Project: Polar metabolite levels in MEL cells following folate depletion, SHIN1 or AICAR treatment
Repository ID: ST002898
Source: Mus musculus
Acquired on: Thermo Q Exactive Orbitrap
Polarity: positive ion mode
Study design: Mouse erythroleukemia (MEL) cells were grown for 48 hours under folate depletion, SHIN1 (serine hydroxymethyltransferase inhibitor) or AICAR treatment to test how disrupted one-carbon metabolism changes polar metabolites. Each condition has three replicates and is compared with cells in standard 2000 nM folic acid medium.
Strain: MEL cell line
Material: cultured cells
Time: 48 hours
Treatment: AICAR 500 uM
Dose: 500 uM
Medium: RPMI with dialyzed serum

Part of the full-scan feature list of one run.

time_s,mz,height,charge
540,258.128,4.5e6,-
542,362.084,1.5e7,-
545,129.066,2.6e7,1
545,217.130,3.8e6,-
545,177.051,2.8e6,-
547,376.129,8.7e6,1
547,154.057,4.7e6,-
549,170.058,1.3e7,1
549,131.053,7.7e6,-
549,169.058,3.5e6,-
549,187.035,3.1e6,-
552,146.093,1.5e7,1
552,348.070,7.6e6,1
552,320.091,3.0e6,-
554,169.059,6.8e6,-
556,147.077,5.2e8,1
556,130.050,3.6e8,-
556,84.045,1.7e7,1
556,101.071,5.3e6,1
556,148.074,4.0e6,-
556,171.077,3.2e6,-
559,332.562,1.8e7,2
559,147.072,3.3e6,-
561,664.117,3.6e7,1
561,123.055,9.3e6,1
561,87.055,3.3e6,1
563,133.061,7.7e7,1
563,243.098,1.0e7,1
565,155.043,7.1e6,1
565,116.034,6.0e6,1
565,249.108,4.8e6,1
565,177.040,2.8e6,-
570,90.055,1.1e7,1
570,136.061,4.2e6,-
570,233.077,4.0e6,1
570,473.120,3.1e6,1
572,190.071,7.1e6,1
572,277.103,4.2e6,1
572,166.071,2.5e6,1
575,104.071,5.5e6,1
579,384.115,3.1e7,1
579,229.082,3.4e6,1
580,308.091,1.1e8,1
580,330.073,7.6e6,1
581,399.145,6.7e7,1
581,212.095,2.7e7,1
581,76.039,1.5e7,1
581,106.050,1.4e7,1
581,175.072,3.5e6,-
581,298.097,2.8e6,1
584,216.063,2.2e7,1
584,102.055,6.3e6,-
584,146.165,4.4e6,-
586,399.130,3.7e6,1
588,148.061,4.4e8,1
588,130.050,9.5e7,1
588,84.045,1.6e7,1
588,154.074,5.1e6,-
590,184.063,6.4e6,-
590,184.008,3.2e6,-
590,148.067,3.0e6,-
590,148.055,2.5e6,-
593,184.074,1.7e9,1
593,367.139,2.2e8,1
593,206.055,9.0e6,-
593,185.071,6.1e6,-
593,550.206,5.6e6,-
593,125.000,5.4e6,-
593,389.122,2.6e6,1
595,427.106,7.4e6,1
597,184.080,5.5e6,-
599,134.045,5.0e7,1
599,88.039,6.2e6,-
599,116.034,4.8e6,-
602,262.051,3.4e7,1
604,120.066,4.0e6,-
609,522.137,1.3e7,1
609,428.037,1.1e7,1
609,110.035,2.8e6,-
611,339.070,1.9e8,1
611,677.133,1.3e7,1
611,250.092,4.6e6,1
611,361.052,4.1e6,1
612,489.115,6.3e6,1
613,166.071,1.3e8,1
615,245.113,1.2e7,1
615,205.082,3.3e6,1
618,608.090,7.8e6,1
618,204.087,3.7e6,1
620,324.059,3.1e6,1
620,615.155,2.7e6,1
625,293.098,3.6e6,1
627,231.098,1.7e7,1
629,258.110,1.5e7,1
629,147.077,4.7e6,1
629,241.031,3.2e6,-
629,249.045,2.6e6,-
636,260.197,4.4e6,1
640,262.103,2.6e6,1
641,258.110,9.2e6,1
641,230.066,2.8e6,1
642,314.108,3.8e6,1
643,338.077,1.5e7,1
651,339.097,2.9e6,1
652,322.070,5.0e6,1
652,203.053,2.7e6,-
657,171.113,2.9e6,-
658,261.072,1.3e7,1
659,246.061,4.6e6,1
661,231.011,1.4e7,1
661,136.062,9.6e6,-
666,737.995,1.6e7,1
668,508.004,1.0e8,1
668,226.056,4.5e7,1
668,529.973,2.1e7,1
668,571.000,8.8e6,1
668,314.108,5.5e6,1
670,136.062,2.9e7,1
673,258.110,5.6e6,1
673,366.097,5.5e6,1
677,177.051,3.5e7,1
677,203.151,3.0e6,1
679,134.045,1.7e7,1
679,199.033,4.8e6,1
679,159.040,4.6e6,1
683,375.115,3.9e8,1
684,243.072,7.0e6,1
685,375.090,2.7e6,1
686,110.035,3.5e6,1
692,258.110,3.6e6,1
693,242.642,1.1e7,2
695,231.011,8.3e6,-
697,148.061,3.5e6,1
704,340.081,1.5e7,1
704,308.091,6.9e6,1
704,262.051,2.5e6,1
711,464.097,4.7e6,1
716,613.159,8.9e7,1
716,619.167,4.5e6,1
716,635.142,2.9e6,1
717,308.082,7.2e6,2
717,310.087,5.9e6,-
718,307.083,1.0e8,2
723,263.087,2.7e6,1
725,308.091,5.2e6,-
726,520.972,5.4e6,1
727,499.003,9.0e6,1
727,189.160,4.6e6,1
731,338.065,3.9e6,1
731,484.976,3.5e6,1
731,502.003,3.1e6,1
732,212.095,2.5e7,1
737,215.016,6.9e6,1
744,147.077,2.7e6,1
747,356.076,4.4e6,1
748,258.110,9.6e6,1
749,483.992,2.8e6,1
753,202.647,2.9e6,2
757,161.129,5.9e6,1
769,146.165,3.1e6,1
774,306.076,1.0e7,1
788,523.999,6.4e6,1
788,467.108,3.8e6,1
796,455.081,7.3e6,1
804,147.113,7.9e6,1
804,137.104,3.9e6,-
804,130.086,3.5e6,1
806,155.127,9.5e6,-
809,246.181,1.3e7,1
834,175.119,1.9e8,1
834,146.165,6.5e6,-
834,176.117,2.8e6,-
835,185.127,2.9e7,-
837,130.098,6.2e6,1
837,127.098,3.8e6,-
850,287.244,5.1e6,1
878,158.165,4.1e6,-
884,158.165,4.3e6,-
917,146.165,6.0e6,-
938,146.165,6.2e6,-
992,146.165,7.7e6,-
1001,146.165,7.4e6,-
1031,146.165,7.9e6,-
1052,135.077,3.6e6,1
1071,548.866,3.4e6,-
1072,128.957,2.6e6,-
1074,168.946,3.8e7,-
1074,208.939,6.8e6,-
1074,252.928,5.5e6,-
1074,570.847,5.3e6,1
1074,592.829,4.2e6,-
1074,614.811,3.5e6,-
1074,358.893,3.3e6,-
1074,592.803,2.9e6,-
1074,658.775,2.9e6,-
1074,698.793,2.5e6,-
1075,128.954,2.9e8,1
1075,234.918,9.1e7,-
1075,274.910,7.1e7,1
1075,340.882,3.9e7,1
